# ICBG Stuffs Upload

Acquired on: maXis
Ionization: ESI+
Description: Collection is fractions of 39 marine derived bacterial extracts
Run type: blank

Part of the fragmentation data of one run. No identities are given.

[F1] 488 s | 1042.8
900.9 | 28%
828.8 | 29%
695.6 | 25%
640.3 | 26%
430.9 | 36%
430.9 | 30%
430.9 | 45%
367.2 | 26%
362.9 | 47%
335.1 | 33%
311.1 | 28%
227.0 | 100%
141.8 | 26%
86.3 | 25%

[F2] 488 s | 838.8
794.0 | 15%
713.7 | 13%
696.7 | 14%
431.9 | 17%
430.9 | 16%
362.9 | 24%
294.9 | 30%
287.0 | 13%
227.0 | 100%
211.0 | 16%
175.0 | 21%
159.0 | 53%
143.0 | 14%
81.8 | 13%

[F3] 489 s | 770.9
770.5 | 20%
767.5 | 20%
735.5 | 22%
546.7 | 20%
501.3 | 20%
430.9 | 20%
399.3 | 19%
362.9 | 29%
242.0 | 18%
227.0 | 100%
175.1 | 19%
159.0 | 34%
158.8 | 21%
70.1 | 18%

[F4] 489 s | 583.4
583.4 | 100%
564.7 | 25%
549.3 | 22%
487.3 | 22%
447.3 | 21%
435.3 | 24%
353.1 | 22%
312.3 | 23%
302.6 | 21%
279.2 | 25%
264.9 | 24%
151.1 | 23%
142.8 | 24%
121.0 | 26%

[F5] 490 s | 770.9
767.6 | 21%
597.8 | 19%
542.9 | 20%
498.1 | 22%
430.9 | 25%
227.0 | 100%
223.1 | 18%
204.4 | 23%
159.0 | 51%
150.2 | 17%
144.6 | 19%
91.0 | 19%
76.0 | 23%
59.8 | 19%

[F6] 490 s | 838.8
807.5 | 14%
806.5 | 14%
641.4 | 14%
430.9 | 27%
429.3 | 15%
424.8 | 13%
399.2 | 13%
362.9 | 23%
294.9 | 17%
227.0 | 100%
207.5 | 17%
178.1 | 13%
171.6 | 15%
159.0 | 39%

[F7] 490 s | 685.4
685.4 | 100%
685.4 | 24%
683.6 | 31%
683.5 | 40%
546.4 | 24%
403.9 | 24%
403.4 | 37%
394.2 | 26%
389.3 | 25%
359.0 | 29%
265.2 | 26%
226.0 | 25%
203.1 | 26%
159.0 | 29%

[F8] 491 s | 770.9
770.9 | 20%
770.6 | 23%
768.2 | 21%
556.8 | 22%
365.4 | 18%
362.9 | 29%
339.1 | 21%
294.9 | 27%
293.1 | 19%
251.1 | 19%
227.0 | 100%
159.0 | 47%
118.0 | 18%
48.1 | 18%

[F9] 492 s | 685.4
685.5 | 25%
685.4 | 100%
683.5 | 35%
609.5 | 22%
502.5 | 25%
441.2 | 21%
375.3 | 24%
368.8 | 24%
285.1 | 30%
249.1 | 24%
231.1 | 27%
227.0 | 21%
142.1 | 34%
108.9 | 25%

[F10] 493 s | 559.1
559.4 | 46%
559.1 | 100%
557.4 | 60%
557.4 | 58%
522.3 | 39%
493.8 | 34%
301.1 | 45%
238.6 | 49%
203.9 | 41%
186.0 | 38%
162.9 | 37%
159.0 | 36%
125.0 | 34%
46.8 | 36%

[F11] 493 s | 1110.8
868.5 | 23%
843.7 | 28%
709.4 | 21%
616.8 | 26%
570.7 | 22%
498.9 | 32%
450.2 | 21%
382.9 | 30%
362.9 | 39%
343.2 | 21%
298.9 | 25%
276.8 | 22%
226.9 | 100%
133.0 | 22%

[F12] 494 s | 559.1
559.5 | 26%
559.4 | 40%
559.1 | 100%
557.4 | 24%
516.5 | 22%
449.4 | 22%
370.9 | 22%
365.3 | 21%
345.8 | 23%
299.2 | 23%
277.1 | 19%
275.2 | 21%
226.9 | 39%
220.4 | 21%

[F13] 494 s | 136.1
136.1 | 41%
122.3 | 16%
121.1 | 43%
120.1 | 73%
109.6 | 44%
106.1 | 100%
91.9 | 45%
88.8 | 33%

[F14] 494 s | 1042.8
986.7 | 27%
732.8 | 23%
719.8 | 24%
680.8 | 24%
675.3 | 24%
498.9 | 49%
430.9 | 90%
402.8 | 25%
362.9 | 41%
360.2 | 24%
229.0 | 23%
227.0 | 100%
159.0 | 28%
56.2 | 23%

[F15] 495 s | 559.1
559.4 | 25%
559.1 | 100%
557.4 | 26%
506.3 | 25%
426.0 | 31%
319.2 | 27%
303.2 | 32%
302.1 | 27%
298.9 | 24%
244.9 | 24%
204.1 | 25%
163.2 | 26%
159.0 | 39%
107.0 | 25%

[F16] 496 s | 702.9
673.1 | 13%
430.9 | 16%
411.2 | 13%
366.2 | 12%
347.3 | 12%
249.1 | 13%
227.0 | 100%
210.0 | 12%
191.1 | 12%
159.0 | 50%
91.0 | 16%
84.5 | 12%
75.4 | 12%
72.5 | 15%

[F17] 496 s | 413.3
413.3 | 100%
413.3 | 43%
395.9 | 26%
371.2 | 24%
371.2 | 31%
357.2 | 31%
355.1 | 26%
343.2 | 21%
320.8 | 30%
238.1 | 26%
209.1 | 30%
135.0 | 30%
109.1 | 21%
108.8 | 26%

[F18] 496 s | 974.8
619.9 | 28%
509.4 | 25%
432.0 | 25%
430.9 | 36%
362.9 | 23%
250.0 | 32%
226.9 | 100%
213.6 | 24%
177.0 | 25%
159.0 | 26%
135.6 | 26%
126.3 | 27%
86.8 | 25%
53.9 | 24%

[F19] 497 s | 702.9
700.5 | 17%
621.3 | 16%
619.4 | 16%
432.3 | 19%
362.9 | 18%
241.9 | 18%
230.9 | 17%
227.0 | 100%
207.1 | 18%
203.1 | 16%
175.0 | 15%
159.0 | 52%
109.1 | 19%
56.4 | 18%

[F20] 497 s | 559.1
559.5 | 64%
557.6 | 36%
557.5 | 100%
557.4 | 36%
400.8 | 50%
357.1 | 36%
298.9 | 37%
275.2 | 40%
253.5 | 39%
247.1 | 36%
231.9 | 36%
222.9 | 64%
221.1 | 37%
193.1 | 69%

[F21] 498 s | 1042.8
436.3 | 28%
430.9 | 100%
397.4 | 25%
365.3 | 25%
362.9 | 50%
310.6 | 33%
294.9 | 26%
277.1 | 32%
227.0 | 91%
196.7 | 25%
190.7 | 37%
189.1 | 29%
173.3 | 26%
159.0 | 29%

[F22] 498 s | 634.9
634.9 | 20%
633.3 | 25%
598.4 | 18%
400.9 | 18%
377.2 | 17%
319.1 | 17%
227.0 | 100%
215.6 | 23%
194.1 | 21%
181.3 | 22%
159.0 | 71%
158.4 | 18%
158.3 | 20%
139.0 | 18%

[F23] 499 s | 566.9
566.8 | 17%
563.4 | 33%
549.0 | 18%
541.8 | 17%
533.9 | 17%
527.4 | 20%
485.3 | 18%
383.7 | 19%
227.0 | 94%
163.1 | 17%
159.0 | 100%
139.2 | 25%
62.4 | 17%
47.6 | 19%

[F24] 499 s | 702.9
702.5 | 13%
700.6 | 13%
700.4 | 13%
687.7 | 12%
641.6 | 13%
410.8 | 12%
405.5 | 15%
363.0 | 13%
362.9 | 16%
305.2 | 13%
228.0 | 14%
227.0 | 100%
159.0 | 48%
55.5 | 12%

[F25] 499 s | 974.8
972.3 | 29%
962.7 | 25%
747.5 | 25%
597.8 | 24%
525.7 | 24%
499.0 | 27%
498.9 | 27%
453.3 | 25%
430.9 | 38%
362.9 | 70%
295.2 | 26%
227.0 | 100%
159.0 | 57%
68.9 | 26%

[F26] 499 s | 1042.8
810.7 | 38%
752.5 | 30%
611.5 | 30%
506.8 | 46%
432.9 | 34%
430.9 | 33%
362.9 | 53%
330.3 | 31%
287.2 | 28%
227.9 | 28%
227.0 | 28%
227.0 | 100%
175.0 | 27%
133.7 | 27%

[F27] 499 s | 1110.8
713.8 | 22%
702.9 | 21%
638.9 | 18%
568.9 | 21%
566.9 | 34%
565.8 | 19%
498.9 | 21%
449.3 | 18%
430.9 | 22%
370.0 | 29%
362.9 | 23%
226.9 | 100%
159.0 | 24%
76.0 | 22%

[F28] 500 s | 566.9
566.7 | 15%
563.4 | 15%
501.4 | 15%
499.3 | 21%
445.3 | 15%
345.2 | 16%
232.1 | 16%
230.9 | 15%
227.0 | 100%
159.0 | 50%
155.6 | 18%
151.8 | 16%
130.0 | 14%
108.9 | 16%

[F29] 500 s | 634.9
634.9 | 17%
632.8 | 18%
618.1 | 26%
607.2 | 22%
587.0 | 23%
573.4 | 17%
400.2 | 18%
237.2 | 19%
227.0 | 100%
159.0 | 50%
146.3 | 18%
146.1 | 20%
140.3 | 20%
93.0 | 19%

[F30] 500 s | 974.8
631.5 | 19%
524.9 | 22%
498.9 | 24%
491.8 | 19%
482.8 | 19%
431.1 | 19%
430.9 | 74%
362.9 | 51%
298.9 | 19%
257.1 | 21%
227.0 | 100%
159.0 | 35%
88.8 | 19%
83.6 | 21%
